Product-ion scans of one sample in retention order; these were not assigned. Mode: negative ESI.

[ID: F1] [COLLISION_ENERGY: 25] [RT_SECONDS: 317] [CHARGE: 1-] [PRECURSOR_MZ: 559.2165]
peak_mz	I
77.6203	79
87.7129	77
90.4382	85
97.4756	97
119.3820	88
120.2094	76
188.2253	72
473.0468	67
559.2151	999
$$$$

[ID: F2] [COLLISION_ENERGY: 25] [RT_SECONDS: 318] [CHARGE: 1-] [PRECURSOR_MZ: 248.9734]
peak_mz	I
112.9844	14
248.9732	999
$$$$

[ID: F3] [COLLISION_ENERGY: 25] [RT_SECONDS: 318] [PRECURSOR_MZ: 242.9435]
peak_mz	I
115.9187	43
146.9601	283
161.2019	39
174.9554	999
213.9580	39
225.1501	87
$$$$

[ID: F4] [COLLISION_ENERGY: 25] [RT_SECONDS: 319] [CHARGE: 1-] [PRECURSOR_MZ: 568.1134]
peak_mz	I
239.9675	57
264.9297	58
523.1328	84
568.1133	999
$$$$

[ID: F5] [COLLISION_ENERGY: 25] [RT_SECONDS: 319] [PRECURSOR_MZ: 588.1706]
peak_mz	I
354.0804	161
429.0320	146
499.1810	336
530.1652	244
543.1742	999
588.1711	231
$$$$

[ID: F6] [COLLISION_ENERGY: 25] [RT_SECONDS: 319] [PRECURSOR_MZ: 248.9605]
peak_mz	I
112.9844	999
$$$$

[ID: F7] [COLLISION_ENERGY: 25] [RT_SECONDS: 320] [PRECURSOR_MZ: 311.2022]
peak_mz	I
90.8888	61
146.9595	127
149.0967	113
174.9552	999
311.1993	937
$$$$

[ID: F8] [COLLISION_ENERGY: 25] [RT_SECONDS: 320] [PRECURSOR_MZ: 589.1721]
peak_mz	I
112.9840	999
211.1655	297
248.9601	381
544.1794	555
$$$$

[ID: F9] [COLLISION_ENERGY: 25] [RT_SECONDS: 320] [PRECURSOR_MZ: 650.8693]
peak_mz	I
118.1384	169
144.9022	186
174.9556	722
242.9433	999
275.2369	200
310.2629	239
365.3415	286
381.3092	227
382.1587	199
559.9903	219
$$$$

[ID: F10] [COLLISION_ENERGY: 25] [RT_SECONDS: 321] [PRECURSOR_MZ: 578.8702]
peak_mz	I
78.0972	168
102.9550	310
131.9613	167
238.9319	249
287.8352	166
423.9184	167
428.1895	188
534.1453	999
$$$$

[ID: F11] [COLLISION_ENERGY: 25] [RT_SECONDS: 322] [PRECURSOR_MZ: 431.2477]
peak_mz	I
90.9750	197
119.8957	224
347.1526	999
387.1861	337
415.2161	450
$$$$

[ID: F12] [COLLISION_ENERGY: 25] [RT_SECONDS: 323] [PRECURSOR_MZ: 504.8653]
peak_mz	I
77.8882	711
300.9027	926
314.1575	811
345.0341	821
374.3780	999
451.3941	850
$$$$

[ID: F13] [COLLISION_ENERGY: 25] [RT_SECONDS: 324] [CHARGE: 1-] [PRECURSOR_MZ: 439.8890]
peak_mz	I
95.5248	903
97.4757	999
235.9256	863
238.1304	743
335.3932	752
$$$$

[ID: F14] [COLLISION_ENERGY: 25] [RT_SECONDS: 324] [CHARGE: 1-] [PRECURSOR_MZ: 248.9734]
peak_mz	I
112.9844	12
248.9732	999
$$$$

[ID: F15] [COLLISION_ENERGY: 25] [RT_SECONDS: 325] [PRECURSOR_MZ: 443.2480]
peak_mz	I
102.9552	567
148.1398	130
238.9301	137
359.1530	999
395.2997	150
427.2157	574
$$$$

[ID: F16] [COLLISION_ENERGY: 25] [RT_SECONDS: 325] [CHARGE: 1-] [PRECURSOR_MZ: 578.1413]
peak_mz	I
82.1137	231
87.0410	302
91.9608	232
101.0821	230
337.2019	282
492.5191	294
500.3188	265
533.1415	999
578.1414	436
$$$$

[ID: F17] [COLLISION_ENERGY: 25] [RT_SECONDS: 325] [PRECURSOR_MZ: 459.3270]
peak_mz	I
91.0518	85
174.9552	110
235.0588	88
254.9202	145
290.2877	93
426.2686	102
459.3272	999
$$$$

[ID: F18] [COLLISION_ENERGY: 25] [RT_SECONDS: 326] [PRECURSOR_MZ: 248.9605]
peak_mz	I
112.9843	999
$$$$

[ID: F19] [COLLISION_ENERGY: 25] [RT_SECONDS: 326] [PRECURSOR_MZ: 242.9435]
peak_mz	I
146.9605	328
174.9555	999
225.1495	52
$$$$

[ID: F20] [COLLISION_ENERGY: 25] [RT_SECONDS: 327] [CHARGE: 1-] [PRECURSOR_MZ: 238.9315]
peak_mz	I
102.9556	999
112.9841	180
195.1385	262
$$$$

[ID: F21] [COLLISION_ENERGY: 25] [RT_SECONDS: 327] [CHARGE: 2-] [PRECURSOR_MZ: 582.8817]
peak_mz	I
97.4770	781
140.8994	210
150.1013	258
153.0844	201
174.9555	706
242.9430	999
283.9493	204
306.6996	248
310.9318	384
378.9165	347
$$$$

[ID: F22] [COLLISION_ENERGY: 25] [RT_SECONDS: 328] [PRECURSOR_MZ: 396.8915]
peak_mz	I
90.9318	252
146.9225	999
192.9287	704
281.7913	197
370.7188	260
390.7079	208
$$$$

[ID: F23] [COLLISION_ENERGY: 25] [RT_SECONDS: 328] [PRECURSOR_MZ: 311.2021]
peak_mz	I
121.9807	60
146.9598	160
149.0964	117
174.9553	999
311.1982	851
$$$$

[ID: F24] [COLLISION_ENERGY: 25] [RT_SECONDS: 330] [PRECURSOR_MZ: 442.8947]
peak_mz	I
77.0502	192
80.0103	190
102.9550	999
180.1254	220
210.9238	195
212.9252	200
306.8621	299
359.1494	254
$$$$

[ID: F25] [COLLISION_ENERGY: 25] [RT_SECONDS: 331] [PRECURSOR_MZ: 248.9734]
peak_mz	I
112.9844	15
248.9732	999
$$$$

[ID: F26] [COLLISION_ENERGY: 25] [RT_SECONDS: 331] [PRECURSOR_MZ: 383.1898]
peak_mz	I
99.9240	87
115.9190	44
116.9273	277
202.8294	26
220.9250	29
320.0350	30
348.1309	25
383.1895	999
$$$$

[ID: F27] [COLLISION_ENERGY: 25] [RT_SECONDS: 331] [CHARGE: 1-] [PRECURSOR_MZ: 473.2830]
peak_mz	I
119.1276	43
134.9292	52
386.8723	48
473.2820	999
$$$$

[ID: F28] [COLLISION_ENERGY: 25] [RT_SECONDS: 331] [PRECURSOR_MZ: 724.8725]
peak_mz	I
112.9839	788
132.9212	559
134.8585	465
248.9604	999
498.9860	590
638.9645	537
$$$$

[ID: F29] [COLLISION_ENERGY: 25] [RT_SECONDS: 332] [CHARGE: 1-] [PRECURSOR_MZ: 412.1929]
peak_mz	I
99.9241	216
115.9193	263
116.9271	302
230.2659	112
231.8612	98
247.7679	98
283.2650	96
329.0964	123
368.1979	113
386.2139	999
412.1920	118
$$$$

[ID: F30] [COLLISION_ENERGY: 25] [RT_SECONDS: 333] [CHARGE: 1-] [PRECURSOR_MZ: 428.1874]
peak_mz	I
86.9573	266
99.9241	729
100.9320	335
104.0262	226
115.9194	831
144.9225	410
291.8844	473
302.7099	224
315.8057	275
383.1895	999
387.8117	244
$$$$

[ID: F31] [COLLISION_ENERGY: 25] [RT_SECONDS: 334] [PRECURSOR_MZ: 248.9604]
peak_mz	I
112.9844	999
$$$$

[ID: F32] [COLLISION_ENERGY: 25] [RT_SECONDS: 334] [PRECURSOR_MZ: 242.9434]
peak_mz	I
90.9902	14
146.9604	302
174.9553	999
225.1490	29
225.1974	16
234.2767	17
$$$$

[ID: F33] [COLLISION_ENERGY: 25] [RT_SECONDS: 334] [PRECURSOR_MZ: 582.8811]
peak_mz	I
97.4759	168
98.1842	150
100.7057	171
111.4533	132
174.9555	977
180.8225	159
210.6222	140
242.9435	999
276.5403	148
$$$$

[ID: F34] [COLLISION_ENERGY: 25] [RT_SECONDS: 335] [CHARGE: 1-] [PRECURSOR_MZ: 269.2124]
peak_mz	I
162.9810	85
269.2123	999
$$$$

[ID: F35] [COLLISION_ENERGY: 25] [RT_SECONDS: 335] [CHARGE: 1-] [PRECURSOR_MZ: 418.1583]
peak_mz	I
82.7852	328
97.4754	636
97.4814	562
383.1887	999
$$$$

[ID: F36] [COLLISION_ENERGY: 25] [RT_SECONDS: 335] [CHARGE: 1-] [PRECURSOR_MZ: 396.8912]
peak_mz	I
88.9130	92
90.9316	435
102.9320	229
146.9222	999
148.9380	171
192.9281	978
260.9179	110
279.2286	110
$$$$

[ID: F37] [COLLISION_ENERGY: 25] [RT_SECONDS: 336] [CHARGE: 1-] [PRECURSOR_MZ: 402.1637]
peak_mz	I
83.1070	18
99.9246	76
112.9835	18
115.9188	22
116.9267	22
118.8985	120
129.9747	24
134.8932	19
135.9014	53
169.2001	16
366.1869	253
368.1225	16
402.1635	999
$$$$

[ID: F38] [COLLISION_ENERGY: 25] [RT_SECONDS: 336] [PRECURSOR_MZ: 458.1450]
peak_mz	I
97.4794	89
123.6281	48
133.5727	41
137.3848	52
159.8931	93
375.9845	50
426.1556	999
$$$$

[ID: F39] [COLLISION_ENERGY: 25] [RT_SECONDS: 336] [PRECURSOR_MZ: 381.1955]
peak_mz	I
87.1052	43
97.9298	63
114.9329	209
174.9555	53
244.8979	58
381.1954	999
$$$$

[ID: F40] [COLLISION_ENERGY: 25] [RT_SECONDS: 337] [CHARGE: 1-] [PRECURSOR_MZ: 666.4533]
peak_mz	I
83.8746	26
116.9273	77
136.8505	23
247.9050	27
306.1664	31
339.2001	30
383.1897	999
475.3542	29
$$$$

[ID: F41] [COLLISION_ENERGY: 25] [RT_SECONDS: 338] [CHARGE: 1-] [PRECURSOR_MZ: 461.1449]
peak_mz	I
92.1781	53
97.4779	223
149.7957	50
297.5019	56
429.1544	999
$$$$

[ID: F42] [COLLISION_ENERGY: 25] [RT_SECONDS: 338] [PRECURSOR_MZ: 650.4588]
peak_mz	I
99.9240	101
174.9557	253
242.9439	355
283.2659	95
299.3272	84
366.1863	834
400.2795	66
531.3517	70
574.4529	75
650.4581	999
$$$$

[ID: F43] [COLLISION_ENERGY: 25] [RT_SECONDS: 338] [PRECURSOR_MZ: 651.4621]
peak_mz	I
174.9547	347
242.9438	305
324.3768	220
366.1866	356
367.1904	530
581.1203	617
581.2030	360
651.4611	999
$$$$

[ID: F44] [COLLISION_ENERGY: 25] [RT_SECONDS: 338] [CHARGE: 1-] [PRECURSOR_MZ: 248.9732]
peak_mz	I
112.9844	21
248.9732	999
$$$$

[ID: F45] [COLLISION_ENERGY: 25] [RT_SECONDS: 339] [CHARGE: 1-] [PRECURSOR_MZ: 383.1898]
peak_mz	I
84.9368	7
99.9245	87
100.9323	43
115.9196	50
116.9273	330
117.9348	13
178.9477	6
339.2018	34
353.1805	16
371.1896	25
383.1898	999
$$$$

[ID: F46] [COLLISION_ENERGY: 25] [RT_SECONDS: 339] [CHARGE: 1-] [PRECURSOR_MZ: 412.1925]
peak_mz	I
99.9241	200
115.9195	224
116.9272	372
154.0096	71
338.3259	79
366.1889	97
368.2036	190
386.2137	999
412.1943	157
$$$$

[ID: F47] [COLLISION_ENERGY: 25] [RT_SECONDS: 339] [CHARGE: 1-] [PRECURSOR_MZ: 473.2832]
peak_mz	I
97.0444	36
200.9653	37
220.8027	40
433.7868	47
473.2826	999
$$$$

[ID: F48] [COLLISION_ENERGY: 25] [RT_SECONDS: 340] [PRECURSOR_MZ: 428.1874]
peak_mz	I
97.9445	262
99.9242	636
115.9193	706
144.9228	328
170.0781	292
291.8853	344
383.1901	999
$$$$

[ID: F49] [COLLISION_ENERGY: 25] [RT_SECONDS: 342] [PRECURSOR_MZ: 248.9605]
peak_mz	I
112.9844	999
$$$$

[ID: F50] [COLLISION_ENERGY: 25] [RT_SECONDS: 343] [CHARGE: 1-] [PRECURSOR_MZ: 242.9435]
peak_mz	I
146.9603	298
174.9554	999
220.0084	38
225.1501	68
240.0792	35
$$$$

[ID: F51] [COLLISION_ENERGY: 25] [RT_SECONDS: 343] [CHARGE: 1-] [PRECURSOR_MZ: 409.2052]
peak_mz	I
97.4780	447
97.4986	256
327.2943	213
341.0734	232
409.2042	999
$$$$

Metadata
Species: Homo sapiens
Instrument: Thermo Q Exactive Orbitrap
Sample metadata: blank injection
Medium: DMEM with 10% fetal bovine serum
Strain: RCC4
Material: renal cancer cells
Extract: methanol-chloroform lipid extraction
Method: negative ion mode
Genotype: control shRNA (shNC)
Project: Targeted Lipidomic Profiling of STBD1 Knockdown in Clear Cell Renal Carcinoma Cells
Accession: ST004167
